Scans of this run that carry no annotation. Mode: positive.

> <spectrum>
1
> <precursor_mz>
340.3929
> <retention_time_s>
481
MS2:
[144.056,96];
[315.928,66];
[316.902,67];
[340.395,999]
$$$$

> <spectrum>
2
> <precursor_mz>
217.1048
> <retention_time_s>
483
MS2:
[80.947,122];
[175.098,143];
[194.948,167];
[217.103,999]
$$$$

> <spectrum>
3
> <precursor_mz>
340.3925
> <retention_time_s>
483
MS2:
[302.283,124];
[340.397,999]
$$$$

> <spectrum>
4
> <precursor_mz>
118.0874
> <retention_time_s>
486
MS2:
[108.747,68];
[118.085,999]
$$$$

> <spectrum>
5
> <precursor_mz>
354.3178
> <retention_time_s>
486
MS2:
[97.102,621];
[113.080,558];
[148.117,472];
[201.165,755];
[249.098,448];
[288.923,496];
[306.245,684];
[308.909,999];
[313.287,605];
[330.895,409];
[331.306,542];
[332.308,385];
[333.297,535];
[336.889,134];
[337.178,605]
$$$$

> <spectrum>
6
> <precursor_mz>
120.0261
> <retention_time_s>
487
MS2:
[84.960,969];
[101.032,999];
[115.970,489]
$$$$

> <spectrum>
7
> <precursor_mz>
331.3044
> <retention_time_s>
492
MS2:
[259.096,205];
[284.816,130];
[293.250,139];
[295.308,154];
[297.973,24];
[302.826,111];
[308.898,229];
[310.842,152];
[311.310,158];
[312.892,173];
[313.294,203];
[314.298,58];
[320.266,163];
[329.284,133];
[331.300,999]
$$$$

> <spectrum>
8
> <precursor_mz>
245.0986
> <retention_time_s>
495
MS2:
[186.108,508];
[187.062,999];
[204.150,601];
[243.130,237]
$$$$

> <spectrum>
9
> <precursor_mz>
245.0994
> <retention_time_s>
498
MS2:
[95.089,343];
[124.088,999];
[220.904,262]
$$$$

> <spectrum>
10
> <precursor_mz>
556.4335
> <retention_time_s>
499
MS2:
[104.075,564];
[134.171,54];
[139.114,361];
[186.092,311];
[187.153,326];
[198.144,346];
[207.135,64];
[303.153,267];
[308.224,455];
[308.905,415];
[360.774,366];
[370.797,391];
[398.848,415];
[439.823,391];
[440.813,524];
[444.796,450];
[463.784,396];
[474.829,366];
[489.350,292];
[492.785,302];
[523.726,321];
[536.768,326];
[540.710,257];
[540.790,232];
[548.168,213];
[553.351,465];
[553.398,247];
[556.425,999]
$$$$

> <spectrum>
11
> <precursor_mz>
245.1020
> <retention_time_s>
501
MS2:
[217.136,999];
[228.916,947]
$$$$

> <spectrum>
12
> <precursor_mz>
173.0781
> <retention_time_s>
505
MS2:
[112.060,84];
[114.056,88];
[131.066,87];
[135.966,76];
[150.955,21];
[151.129,8];
[151.157,19];
[151.939,82];
[153.931,57];
[155.935,27];
[156.099,110];
[169.950,74];
[173.079,999]
$$$$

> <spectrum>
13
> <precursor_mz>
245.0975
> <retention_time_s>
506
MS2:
[115.950,167];
[124.087,299];
[185.882,170];
[204.164,196];
[211.928,288];
[227.176,139];
[238.915,219];
[245.097,999]
$$$$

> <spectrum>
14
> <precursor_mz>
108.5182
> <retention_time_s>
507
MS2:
[98.011,999];
[108.515,990]
$$$$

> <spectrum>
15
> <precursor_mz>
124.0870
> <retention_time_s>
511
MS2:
[84.082,22];
[124.087,999]
$$$$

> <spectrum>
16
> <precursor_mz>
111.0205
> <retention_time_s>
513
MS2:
[110.071,999];
[111.057,304];
[111.093,141]
$$$$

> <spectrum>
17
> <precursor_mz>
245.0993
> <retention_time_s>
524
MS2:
[90.978,185];
[124.086,177];
[132.034,169];
[186.102,230];
[187.096,198];
[245.098,999]
$$$$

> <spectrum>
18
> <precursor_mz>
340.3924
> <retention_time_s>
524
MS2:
[80.950,287];
[110.101,292];
[184.084,221];
[190.900,123];
[280.901,157];
[321.321,110];
[323.297,199];
[323.827,147];
[323.869,228];
[338.337,172];
[338.832,194];
[340.391,999]
$$$$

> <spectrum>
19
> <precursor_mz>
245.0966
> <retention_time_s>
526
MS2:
[107.971,411];
[183.180,223];
[245.096,999]
$$$$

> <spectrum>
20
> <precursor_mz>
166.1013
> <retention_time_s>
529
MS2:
[83.058,322];
[84.083,414];
[124.086,999];
[125.089,376];
[166.104,226]
$$$$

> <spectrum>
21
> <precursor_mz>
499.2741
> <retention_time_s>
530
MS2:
[119.103,137];
[145.059,151];
[158.963,166];
[162.908,180];
[184.888,198];
[185.886,92];
[241.933,182];
[250.878,178];
[280.823,118];
[302.879,110];
[312.946,235];
[322.864,170];
[328.856,80];
[342.776,196];
[342.842,139];
[429.751,131];
[431.012,92];
[436.794,94];
[436.853,137];
[438.837,223];
[442.757,131];
[442.883,166];
[451.971,118];
[457.364,51];
[499.278,999]
$$$$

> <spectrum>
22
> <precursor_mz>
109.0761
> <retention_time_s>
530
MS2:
[108.080,186];
[108.529,87];
[109.077,999]
$$$$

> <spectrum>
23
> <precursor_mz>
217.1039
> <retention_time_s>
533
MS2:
[157.073,70];
[189.128,69];
[217.103,999]
$$$$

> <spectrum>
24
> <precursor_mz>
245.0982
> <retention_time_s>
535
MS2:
[124.085,120];
[201.064,136];
[245.101,999]
$$$$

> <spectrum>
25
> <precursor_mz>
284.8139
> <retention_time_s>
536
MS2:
[204.849,518];
[215.888,576];
[222.909,547];
[240.922,999];
[251.921,759];
[283.172,95];
[284.813,474]
$$$$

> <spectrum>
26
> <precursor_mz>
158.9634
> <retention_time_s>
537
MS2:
[90.977,999];
[158.960,138]
$$$$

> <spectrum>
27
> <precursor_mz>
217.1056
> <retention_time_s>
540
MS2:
[80.947,100];
[217.103,999]
$$$$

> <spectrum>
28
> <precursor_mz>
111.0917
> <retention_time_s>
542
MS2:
[99.514,199];
[111.092,999]
$$$$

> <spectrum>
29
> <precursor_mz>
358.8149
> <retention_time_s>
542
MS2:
[158.968,427];
[190.906,999];
[192.896,604];
[244.852,375];
[320.862,342];
[321.850,512];
[338.867,420];
[340.863,440]
$$$$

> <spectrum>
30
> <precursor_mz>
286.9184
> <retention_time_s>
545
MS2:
[82.943,414];
[90.982,396];
[184.889,529];
[200.923,309];
[218.917,345];
[220.945,281];
[240.917,999];
[241.187,198];
[242.925,451];
[269.255,299];
[281.904,479];
[285.335,916]
$$$$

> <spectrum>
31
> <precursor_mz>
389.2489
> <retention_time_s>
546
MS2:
[186.889,355];
[251.125,156];
[284.817,280];
[364.964,187];
[371.228,180];
[387.222,156];
[387.268,209];
[389.246,999]
$$$$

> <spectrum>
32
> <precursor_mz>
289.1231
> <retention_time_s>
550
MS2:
[158.965,106];
[181.122,88];
[222.909,119];
[240.995,124];
[242.848,85];
[244.847,81];
[271.892,120];
[287.143,96];
[289.126,999]
$$$$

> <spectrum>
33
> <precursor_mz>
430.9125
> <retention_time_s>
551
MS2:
[158.966,625];
[226.947,620];
[278.912,184];
[282.866,522];
[318.864,251];
[322.861,225];
[340.882,149];
[368.879,205];
[386.246,374];
[386.878,338];
[387.879,77];
[429.247,999]
$$$$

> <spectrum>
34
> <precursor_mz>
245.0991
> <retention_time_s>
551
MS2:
[107.967,202];
[135.112,228];
[197.993,222];
[200.860,83];
[245.099,999]
$$$$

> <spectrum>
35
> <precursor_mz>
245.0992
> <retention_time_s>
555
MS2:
[169.071,109];
[178.900,279];
[206.143,407];
[216.083,243];
[245.101,999]
$$$$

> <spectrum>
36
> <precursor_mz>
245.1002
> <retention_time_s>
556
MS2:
[158.970,161];
[163.122,117];
[199.176,181];
[245.100,999]
$$$$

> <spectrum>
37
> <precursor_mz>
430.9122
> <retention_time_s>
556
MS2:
[158.963,203];
[175.040,234];
[226.950,999];
[294.942,173];
[299.874,142];
[300.883,276];
[301.876,53];
[358.897,253];
[362.916,161];
[363.066,53];
[368.876,370];
[382.832,159];
[397.022,192];
[403.889,136];
[409.053,178];
[429.197,250];
[429.250,340];
[429.312,314]
$$$$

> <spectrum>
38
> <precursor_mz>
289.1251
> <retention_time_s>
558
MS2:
[163.002,121];
[201.923,61];
[235.894,106];
[241.924,149];
[242.851,94];
[289.126,999]
$$$$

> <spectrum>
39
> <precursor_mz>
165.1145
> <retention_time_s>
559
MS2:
[124.090,999];
[125.075,579];
[148.083,585]
$$$$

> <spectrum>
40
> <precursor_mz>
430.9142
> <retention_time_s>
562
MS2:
[88.080,296];
[90.975,999];
[158.961,575];
[160.975,413];
[226.955,424];
[227.971,84];
[300.881,513];
[301.881,452];
[316.869,223];
[322.865,335];
[362.976,485];
[368.884,402];
[408.915,273];
[429.273,268]
$$$$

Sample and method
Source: Homo sapiens
Instrument: maXis
Study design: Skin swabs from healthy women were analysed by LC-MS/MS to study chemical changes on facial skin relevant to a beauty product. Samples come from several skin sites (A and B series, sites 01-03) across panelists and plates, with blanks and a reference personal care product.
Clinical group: healthy
Method: C18 reverse phase, ESI positive, maXis
Extract: ethanol-water 1:1
Material: facial skin swab
Project: Shiseido skin samples
Keywords: skin, beauty products
MassIVE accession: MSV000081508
